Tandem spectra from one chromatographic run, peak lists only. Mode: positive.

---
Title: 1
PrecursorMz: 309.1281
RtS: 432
masses: [119.127, 121.136, 131.056, 133.102, 135.118, 137.065, 147.060, 149.095, 155.159, 157.076, 159.090, 161.118, 163.068, 171.045, 173.080, 177.049, 181.068, 185.088, 191.075, 195.095, 197.104, 199.074, 209.059, 213.118, 227.205, 233.152, 237.140, 238.123, 245.150, 255.120, 271.223, 273.152, 274.165, 289.144, 291.148, 292.135]
heights: [3, 3, 3, 4, 6, 8, 9, 3, 3, 5, 5, 3, 5, 5, 8, 4, 10, 3, 4, 4, 3, 4, 5, 7, 6, 3, 18, 3, 3, 25, 4, 100, 21, 7, 68, 12]

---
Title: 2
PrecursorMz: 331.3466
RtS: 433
masses: [105.116, 147.115, 169.053, 181.053, 187.170, 191.960, 212.240, 213.116, 214.990, 217.110, 220.121, 221.104, 234.991, 251.303, 258.178, 266.236, 266.907, 275.105, 276.334, 284.212, 288.084, 288.973, 295.095, 296.261, 301.022, 302.970, 304.978, 310.834, 311.063, 311.196, 312.201, 313.072, 313.270, 314.234, 314.943, 328.952]
heights: [4, 5, 4, 8, 10, 7, 12, 6, 8, 4, 15, 10, 9, 4, 4, 4, 5, 16, 4, 12, 4, 14, 9, 7, 4, 11, 5, 3, 17, 4, 29, 54, 21, 100, 26, 4]

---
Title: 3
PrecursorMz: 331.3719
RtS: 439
masses: [106.084, 157.035, 183.047, 185.055, 189.027, 203.023, 204.026, 215.033, 220.178, 221.150, 227.045, 237.037, 239.019, 260.156, 263.166, 266.218, 268.264, 272.760, 283.084, 284.203, 285.138, 286.144, 286.921, 293.772, 294.182, 294.962, 295.143, 302.982, 303.955, 311.107, 312.202, 313.093, 314.186, 315.038, 321.692, 322.243]
heights: [4, 9, 5, 4, 12, 100, 13, 8, 12, 5, 6, 5, 5, 6, 4, 17, 4, 5, 5, 24, 15, 5, 4, 6, 5, 6, 9, 13, 8, 9, 34, 50, 42, 13, 10, 4]

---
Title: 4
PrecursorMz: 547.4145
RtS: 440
masses: [184.025, 232.975, 275.043, 292.939, 301.923, 341.989, 359.989, 361.027, 361.969, 378.034, 402.048, 403.098, 404.025, 420.009, 421.010, 421.983, 485.077, 487.043, 487.779, 489.054, 511.159, 512.992, 517.202, 528.026, 528.278, 529.054, 529.988, 530.204, 531.069, 536.772]
heights: [3, 3, 3, 4, 2, 6, 26, 7, 17, 2, 4, 3, 2, 100, 23, 38, 2, 12, 3, 6, 5, 2, 2, 4, 3, 8, 3, 2, 10, 2]

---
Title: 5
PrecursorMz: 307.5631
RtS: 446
masses: [109.105, 119.103, 129.055, 131.080, 133.168, 137.042, 139.067, 143.069, 157.073, 159.133, 160.996, 165.060, 169.049, 171.005, 173.060, 174.998, 183.130, 189.016, 190.998, 193.042, 195.077, 207.025, 209.129, 211.095, 213.098, 225.098, 229.143, 231.032, 235.124, 236.138, 253.079, 271.115, 272.101, 275.131, 289.131, 290.131]
heights: [13, 25, 10, 10, 12, 62, 15, 12, 15, 17, 26, 19, 9, 10, 24, 13, 10, 11, 10, 17, 10, 32, 16, 17, 20, 20, 14, 11, 39, 9, 52, 89, 18, 14, 100, 15]

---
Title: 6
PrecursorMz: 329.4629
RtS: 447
masses: [126.053, 159.190, 163.113, 178.116, 181.140, 189.142, 223.022, 250.964, 252.240, 259.209, 266.041, 266.248, 270.148, 275.194, 283.172, 284.198, 285.138, 289.053, 293.106, 294.053, 296.216, 297.207, 297.897, 307.084, 310.203, 310.839, 311.055, 312.122, 312.373, 314.084, 316.890, 318.022, 320.053, 324.022]
heights: [29, 27, 19, 25, 29, 26, 15, 32, 14, 15, 19, 29, 21, 22, 20, 87, 16, 18, 26, 20, 81, 20, 29, 13, 56, 25, 100, 42, 26, 17, 14, 22, 21, 21]

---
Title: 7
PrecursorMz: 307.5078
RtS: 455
masses: [109.031, 119.032, 121.074, 136.969, 145.139, 147.091, 157.069, 159.109, 164.966, 175.090, 179.076, 183.076, 192.201, 193.079, 193.866, 205.151, 208.085, 209.146, 216.959, 227.928, 229.059, 235.091, 251.241, 261.142, 263.104, 271.068, 275.113, 276.971, 277.999, 279.977, 287.825, 288.122, 289.107, 289.967, 302.085, 304.753]
heights: [7, 11, 7, 20, 7, 18, 9, 18, 7, 18, 17, 7, 7, 18, 8, 15, 10, 7, 12, 15, 10, 35, 8, 18, 9, 54, 14, 14, 11, 9, 10, 19, 100, 7, 12, 9]

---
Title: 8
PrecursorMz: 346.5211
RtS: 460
masses: [282.270, 310.278, 311.236, 328.285, 329.301]
heights: [5, 13, 3, 100, 22]

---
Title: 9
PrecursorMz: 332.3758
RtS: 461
masses: [239.121, 249.095, 264.190, 266.156, 266.309, 268.154, 269.222, 284.168, 284.954, 285.286, 295.162, 296.167, 303.010, 304.008, 305.222, 312.197, 313.150, 314.236, 315.263]
heights: [2, 3, 3, 7, 4, 3, 3, 17, 3, 6, 2, 15, 17, 4, 2, 24, 14, 100, 28]

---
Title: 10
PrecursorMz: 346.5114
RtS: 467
masses: [282.258, 310.264, 311.228, 316.988, 319.004, 328.240, 329.237]
heights: [3, 13, 3, 3, 2, 100, 21]

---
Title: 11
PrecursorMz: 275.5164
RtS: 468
masses: [118.997, 121.050, 131.081, 132.985, 135.130, 147.102, 149.082, 155.138, 159.011, 161.114, 167.039, 173.162, 175.113, 178.987, 183.109, 185.112, 187.049, 189.101, 193.025, 193.226, 197.107, 201.026, 205.097, 211.117, 213.006, 215.117, 216.074, 219.032, 229.095, 233.140, 239.103, 240.118, 244.022, 245.949, 257.146, 258.184]
heights: [11, 20, 9, 5, 6, 16, 6, 5, 14, 13, 10, 9, 18, 7, 6, 5, 14, 6, 20, 11, 6, 18, 8, 11, 11, 52, 6, 13, 36, 10, 92, 18, 5, 6, 100, 6]

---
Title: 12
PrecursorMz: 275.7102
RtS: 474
masses: [107.051, 119.072, 121.097, 133.022, 135.130, 145.074, 147.161, 148.056, 157.102, 159.202, 161.109, 163.074, 169.035, 171.160, 173.145, 174.976, 179.043, 183.109, 189.078, 193.095, 197.109, 209.171, 211.154, 212.157, 215.098, 216.098, 219.195, 229.138, 230.177, 239.113, 240.146, 242.961, 247.197, 255.993, 257.093, 258.096]
heights: [10, 7, 15, 20, 7, 9, 24, 13, 8, 11, 37, 17, 19, 8, 12, 7, 10, 13, 11, 11, 20, 11, 14, 14, 67, 9, 15, 45, 11, 82, 13, 48, 9, 11, 100, 9]

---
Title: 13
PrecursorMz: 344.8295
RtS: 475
masses: [195.144, 241.176, 243.085, 245.195, 250.183, 261.162, 268.237, 280.231, 281.229, 282.236, 291.173, 298.227, 299.263, 308.223, 309.128, 310.217, 310.361, 316.981, 326.235, 327.213, 328.207, 328.679]
heights: [2, 10, 2, 3, 2, 2, 2, 32, 9, 14, 4, 35, 8, 3, 9, 8, 3, 3, 100, 26, 57, 2]

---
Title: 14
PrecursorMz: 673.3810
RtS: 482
masses: [256.089, 284.045, 285.191, 301.055, 302.094, 303.091, 364.178, 372.089, 373.125, 390.198, 520.168, 521.143, 529.748, 543.168, 547.216, 585.959, 609.872, 628.206, 630.009, 630.429, 630.992, 636.940, 645.243, 647.147, 654.306, 655.149, 657.242, 663.526]
heights: [7, 5, 3, 2, 35, 5, 2, 3, 6, 3, 100, 19, 3, 2, 2, 4, 3, 5, 3, 2, 3, 3, 2, 3, 5, 8, 3, 3]

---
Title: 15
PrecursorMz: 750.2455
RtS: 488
masses: [604.944, 618.972, 620.912, 629.939, 632.936, 633.967, 634.985, 644.966, 645.934, 646.986, 647.985, 648.961, 650.973, 656.981, 657.990, 661.954, 662.975, 664.957, 672.984, 673.944, 674.932, 675.916, 676.927, 678.927, 689.945, 690.941, 691.930, 692.958, 693.944, 701.940, 702.939, 717.906, 718.951, 719.959, 720.956, 721.945]
heights: [17, 14, 13, 12, 15, 14, 12, 14, 24, 32, 15, 14, 19, 13, 12, 19, 17, 12, 23, 27, 39, 22, 14, 14, 14, 24, 56, 37, 18, 13, 16, 17, 17, 100, 37, 13]

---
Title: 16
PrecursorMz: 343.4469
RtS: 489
masses: [137.022, 157.035, 182.959, 186.041, 195.009, 196.084, 222.985, 230.948, 240.202, 241.246, 242.836, 253.145, 266.199, 267.055, 268.098, 274.147, 280.106, 280.339, 282.178, 284.304, 289.269, 292.197, 298.315, 299.928, 300.928, 306.047, 307.026, 310.176, 314.117, 316.922, 324.218, 325.127, 325.262, 326.140, 326.331, 327.129]
heights: [2, 5, 3, 2, 3, 2, 3, 2, 100, 9, 3, 5, 5, 3, 2, 3, 4, 3, 2, 7, 3, 6, 9, 4, 2, 5, 8, 3, 5, 12, 26, 13, 3, 20, 5, 4]

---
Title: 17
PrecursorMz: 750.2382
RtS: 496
masses: [437.146, 438.031, 557.378, 645.930, 646.967, 648.961, 661.933, 673.945, 677.003, 685.212, 690.005, 690.971, 691.982, 694.114, 695.238, 696.147, 697.176, 701.884, 702.918, 712.005, 712.329, 713.224, 714.110, 714.357, 715.183, 717.945, 719.967, 720.924, 721.943, 730.156, 730.394, 731.225, 731.805, 732.174, 732.796, 733.162]
heights: [37, 8, 9, 9, 11, 9, 8, 14, 17, 8, 11, 18, 31, 14, 12, 25, 8, 13, 7, 9, 22, 42, 20, 13, 17, 14, 38, 10, 11, 52, 14, 100, 14, 67, 8, 28]

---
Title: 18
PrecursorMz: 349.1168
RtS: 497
masses: [158.002, 214.021, 215.989, 230.105, 231.973, 233.132, 233.996, 235.982, 247.043, 251.106, 251.973, 259.047, 260.101, 261.022, 263.058, 275.091, 284.097, 288.987, 301.072, 302.127, 303.029, 304.085, 313.105, 316.964, 317.945, 319.049, 320.065, 327.196, 328.125, 329.095, 330.080, 331.090, 332.075, 333.122, 339.133, 345.088]
heights: [5, 4, 5, 6, 8, 6, 5, 6, 7, 6, 8, 30, 5, 9, 4, 11, 4, 13, 4, 6, 13, 4, 5, 11, 8, 10, 4, 10, 32, 41, 73, 100, 8, 21, 4, 4]

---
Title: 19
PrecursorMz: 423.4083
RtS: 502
masses: [168.928, 178.929, 180.927, 215.115, 219.115, 223.050, 241.101, 242.022, 267.021, 277.061, 280.241, 295.023, 295.167, 296.060, 296.321, 304.958, 337.085, 348.115, 351.076, 369.167, 371.241, 388.116, 392.178, 397.352, 403.964, 404.118, 405.177, 407.241]
heights: [15, 10, 9, 11, 4, 25, 4, 7, 4, 8, 12, 65, 23, 35, 7, 5, 14, 3, 69, 100, 13, 10, 20, 4, 27, 13, 3, 11]

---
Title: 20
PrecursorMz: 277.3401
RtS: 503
masses: [117.076, 119.127, 121.026, 133.044, 135.072, 145.166, 147.083, 149.125, 159.051, 161.072, 162.158, 163.155, 165.035, 171.054, 173.094, 175.104, 177.122, 179.063, 185.067, 189.072, 193.127, 195.053, 199.195, 202.968, 203.179, 207.072, 215.242, 217.167, 218.186, 221.109, 231.168, 235.140, 241.136, 242.176, 259.199, 260.143]
heights: [9, 9, 8, 11, 8, 9, 33, 16, 15, 10, 11, 13, 8, 26, 10, 33, 10, 9, 12, 25, 30, 8, 9, 8, 9, 48, 17, 74, 15, 21, 24, 8, 89, 17, 100, 10]

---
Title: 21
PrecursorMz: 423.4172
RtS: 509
masses: [157.047, 180.116, 181.066, 195.068, 223.042, 240.904, 263.041, 283.111, 294.098, 295.126, 326.106, 335.189, 337.085, 339.150, 350.157, 351.089, 361.140, 365.231, 366.223, 368.034, 369.122, 370.135, 379.028, 381.063, 387.115, 389.291, 401.901, 403.233, 404.321, 405.173, 405.797, 406.073, 406.318, 407.112, 408.103, 412.651]
heights: [23, 23, 22, 54, 24, 34, 45, 20, 23, 80, 24, 21, 25, 33, 24, 55, 28, 20, 21, 21, 49, 41, 21, 22, 50, 23, 31, 68, 87, 80, 23, 30, 33, 100, 20, 25]

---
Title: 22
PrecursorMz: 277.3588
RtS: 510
masses: [105.071, 107.085, 119.134, 121.092, 131.069, 133.146, 135.093, 147.121, 149.101, 153.079, 157.046, 159.104, 161.121, 163.108, 171.081, 175.157, 177.138, 181.115, 185.126, 189.120, 193.105, 195.071, 199.128, 203.104, 207.129, 215.139, 217.177, 221.085, 231.157, 235.168, 241.133, 242.123, 242.992, 257.109, 259.169, 260.163]
heights: [11, 8, 8, 23, 11, 12, 15, 21, 24, 8, 12, 11, 18, 16, 13, 26, 11, 6, 17, 20, 21, 7, 10, 9, 50, 6, 58, 25, 28, 8, 69, 8, 11, 13, 100, 13]

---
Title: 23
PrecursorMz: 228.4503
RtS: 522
masses: [116.053, 128.051, 145.022, 156.053, 159.152, 185.209, 189.959, 191.177, 197.933, 198.098, 203.927, 204.865, 209.126, 211.053, 216.210, 218.899, 226.052, 226.740]
heights: [56, 18, 73, 29, 21, 42, 87, 21, 100, 67, 27, 71, 72, 69, 74, 84, 36, 23]

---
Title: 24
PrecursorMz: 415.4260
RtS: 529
masses: [114.998, 117.100, 119.101, 120.154, 127.060, 133.074, 133.992, 151.097, 228.929, 247.016, 259.040, 277.015, 279.135, 295.046, 296.071, 397.138, 398.206]
heights: [2, 4, 100, 9, 4, 19, 3, 3, 3, 10, 6, 17, 5, 36, 3, 13, 3]

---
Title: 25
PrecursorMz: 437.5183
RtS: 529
masses: [169.084, 209.022, 231.022, 240.116, 258.985, 262.053, 282.240, 297.147, 300.084, 303.108, 304.137, 307.959, 333.147, 388.178, 390.178, 393.204, 402.991, 405.773, 407.085, 417.834, 418.222, 421.376, 429.303]
heights: [5, 2, 6, 2, 6, 3, 4, 6, 4, 100, 25, 5, 5, 2, 3, 5, 4, 4, 2, 3, 11, 4, 4]

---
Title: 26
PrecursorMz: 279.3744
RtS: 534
masses: [107.117, 109.102, 119.017, 121.092, 123.055, 131.086, 133.082, 135.052, 137.102, 145.102, 147.137, 149.093, 151.154, 153.016, 159.163, 161.143, 163.072, 165.121, 167.097, 173.166, 177.118, 179.146, 181.114, 187.089, 188.191, 191.088, 195.042, 209.145, 217.169, 219.166, 223.105, 233.256, 243.159, 244.151, 261.155, 262.235]
heights: [8, 10, 11, 14, 6, 8, 5, 14, 12, 5, 6, 24, 8, 15, 9, 16, 16, 11, 22, 5, 14, 14, 19, 9, 5, 5, 16, 6, 5, 21, 5, 4, 100, 25, 84, 13]

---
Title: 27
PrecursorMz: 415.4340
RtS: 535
masses: [117.049, 119.073, 120.132, 127.052, 133.060, 134.044, 145.007, 151.083, 181.085, 247.036, 258.992, 277.085, 279.046, 289.079, 295.045, 353.120, 355.069, 360.005, 374.730, 392.956, 396.318, 397.144, 398.109]
heights: [2, 100, 8, 7, 15, 5, 4, 4, 3, 9, 5, 12, 11, 2, 28, 4, 3, 4, 3, 3, 4, 15, 6]

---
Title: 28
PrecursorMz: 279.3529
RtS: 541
masses: [107.072, 109.144, 121.099, 123.122, 131.101, 133.068, 135.101, 145.127, 147.134, 149.123, 151.127, 153.109, 159.100, 161.070, 163.107, 165.173, 167.094, 173.101, 175.112, 177.123, 179.164, 181.119, 187.149, 189.079, 193.107, 195.150, 219.151, 221.097, 223.121, 231.152, 235.175, 241.169, 243.182, 259.167, 260.175, 261.204]
heights: [17, 23, 41, 22, 12, 17, 55, 15, 26, 58, 19, 16, 17, 24, 54, 29, 20, 21, 15, 37, 22, 27, 13, 15, 12, 33, 27, 19, 13, 13, 13, 30, 99, 60, 14, 100]

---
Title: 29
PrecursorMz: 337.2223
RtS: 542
masses: [179.002, 195.062, 235.940, 259.007, 277.174, 279.250, 281.202, 291.083, 294.286, 312.711, 317.179, 318.168, 319.162, 320.202]
heights: [3, 7, 4, 2, 3, 2, 3, 2, 4, 2, 12, 4, 100, 15]

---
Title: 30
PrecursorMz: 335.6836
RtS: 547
masses: [191.053, 192.084, 193.080, 221.054, 234.821, 235.854, 255.046, 255.894, 266.868, 273.128, 279.107, 291.178, 306.932, 315.166, 316.159, 317.212, 318.264, 319.221, 321.053, 326.147, 332.022, 333.148]
heights: [2, 2, 22, 3, 2, 2, 3, 3, 2, 3, 4, 3, 2, 5, 100, 41, 8, 13, 3, 3, 2, 2]

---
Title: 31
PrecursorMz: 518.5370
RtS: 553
masses: [184.035, 185.021, 500.251, 501.249, 502.275]
heights: [100, 4, 69, 18, 3]

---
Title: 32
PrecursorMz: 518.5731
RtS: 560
masses: [184.014, 185.029, 241.178, 259.168, 260.144, 277.210, 291.316, 309.170, 347.107, 347.739, 348.175, 351.005, 353.144, 383.039, 428.991, 483.979, 484.993, 498.985, 499.206, 500.288, 501.273, 502.351]
heights: [100, 6, 3, 3, 2, 2, 3, 12, 3, 2, 3, 4, 10, 2, 2, 3, 2, 2, 4, 89, 31, 6]

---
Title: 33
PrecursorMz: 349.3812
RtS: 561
masses: [165.990, 171.019, 174.991, 197.116, 200.897, 203.971, 219.991, 221.022, 227.178, 235.921, 240.928, 250.948, 251.928, 253.084, 268.896, 271.178, 273.105, 289.246, 290.959, 294.209, 311.300, 317.115, 317.307, 328.127, 329.087, 330.074, 331.120, 332.098, 333.087, 337.232, 337.707, 338.207, 339.241, 340.834, 341.273, 347.834]
heights: [4, 4, 4, 4, 8, 5, 7, 6, 3, 5, 3, 27, 5, 3, 4, 5, 5, 8, 3, 7, 8, 5, 5, 45, 20, 100, 82, 19, 6, 16, 41, 4, 5, 3, 8, 4]

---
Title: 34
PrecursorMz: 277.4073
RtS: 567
masses: [105.040, 107.135, 117.092, 119.103, 121.095, 123.149, 131.011, 133.086, 135.052, 147.077, 149.125, 153.042, 157.030, 161.183, 163.104, 171.062, 173.115, 175.134, 175.966, 177.119, 185.187, 189.098, 193.040, 195.051, 199.110, 203.201, 207.131, 208.141, 217.155, 218.158, 221.118, 231.137, 241.144, 242.175, 259.150, 260.231]
heights: [4, 7, 5, 5, 8, 12, 5, 11, 14, 26, 15, 10, 4, 7, 17, 19, 6, 16, 4, 14, 7, 26, 22, 9, 10, 5, 46, 5, 51, 11, 21, 19, 100, 11, 77, 15]

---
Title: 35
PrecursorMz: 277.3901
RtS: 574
masses: [107.106, 119.125, 121.110, 123.111, 131.087, 133.113, 135.097, 147.096, 149.105, 153.069, 157.078, 159.083, 161.154, 163.113, 171.109, 173.101, 175.135, 177.133, 179.071, 185.062, 189.119, 193.094, 195.051, 207.113, 215.190, 217.161, 218.158, 221.114, 231.142, 235.106, 239.152, 241.141, 242.137, 257.110, 259.170, 260.161]
heights: [8, 7, 22, 9, 11, 14, 19, 23, 23, 7, 11, 18, 16, 14, 22, 9, 22, 11, 9, 12, 23, 23, 11, 50, 9, 49, 10, 21, 18, 8, 11, 77, 9, 22, 100, 13]

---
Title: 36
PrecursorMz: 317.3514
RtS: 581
masses: [102.115, 106.106, 156.017, 187.054, 188.086, 189.019, 191.147, 205.897, 212.084, 217.139, 227.151, 230.022, 240.083, 252.302, 253.994, 254.306, 257.038, 261.240, 265.241, 269.007, 270.213, 271.255, 272.258, 280.288, 282.109, 282.336, 287.117, 289.079, 292.962, 296.991, 297.202, 298.269, 299.167, 300.290, 306.110]
heights: [12, 15, 4, 82, 12, 3, 4, 4, 6, 10, 12, 5, 5, 4, 3, 4, 9, 4, 5, 8, 31, 11, 3, 5, 5, 6, 4, 3, 5, 15, 11, 100, 28, 10, 7]

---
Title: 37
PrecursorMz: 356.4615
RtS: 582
masses: [162.991, 170.044, 184.094, 186.998, 229.037, 231.088, 233.296, 242.907, 243.165, 255.105, 266.221, 268.326, 269.203, 270.160, 277.099, 279.095, 281.742, 284.286, 285.112, 295.221, 296.240, 299.088, 310.141, 311.119, 312.100, 319.250, 327.042, 335.914, 336.888, 337.211, 337.788, 338.215, 339.232, 340.073]
heights: [18, 20, 20, 28, 21, 21, 24, 28, 57, 24, 87, 31, 23, 20, 22, 22, 21, 100, 33, 100, 50, 22, 25, 30, 35, 27, 29, 19, 20, 75, 34, 71, 32, 25]

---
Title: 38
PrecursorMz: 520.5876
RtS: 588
masses: [184.011, 185.014, 502.268, 503.275]
heights: [100, 2, 85, 20]

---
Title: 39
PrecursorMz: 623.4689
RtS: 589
masses: [295.187, 315.071, 329.022, 369.067, 370.079, 381.428, 405.184, 423.181, 424.170, 441.016, 441.187, 447.803, 471.006, 477.251, 478.262, 479.215, 495.216, 496.141, 506.961, 507.275, 509.149, 526.175, 535.587, 541.085, 551.182, 552.180, 563.053, 563.245, 569.150, 570.147, 571.262, 578.022, 589.428, 593.897, 605.147, 605.292]
heights: [4, 6, 4, 28, 11, 2, 4, 100, 24, 5, 3, 3, 3, 56, 4, 2, 48, 9, 2, 2, 5, 3, 4, 4, 85, 21, 3, 2, 75, 8, 5, 3, 2, 7, 7, 3]

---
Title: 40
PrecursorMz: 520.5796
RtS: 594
masses: [184.034, 431.216, 502.306, 503.269, 504.261]
heights: [40, 4, 100, 28, 4]

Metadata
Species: Fungi
Acquired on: amaZon X
Preparation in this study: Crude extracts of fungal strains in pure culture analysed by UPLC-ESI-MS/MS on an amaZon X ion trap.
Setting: root endosphere isolate
Material: crude extract of pure fungal culture
Method: UPLC-ESI-MS/MS, amaZon X
Data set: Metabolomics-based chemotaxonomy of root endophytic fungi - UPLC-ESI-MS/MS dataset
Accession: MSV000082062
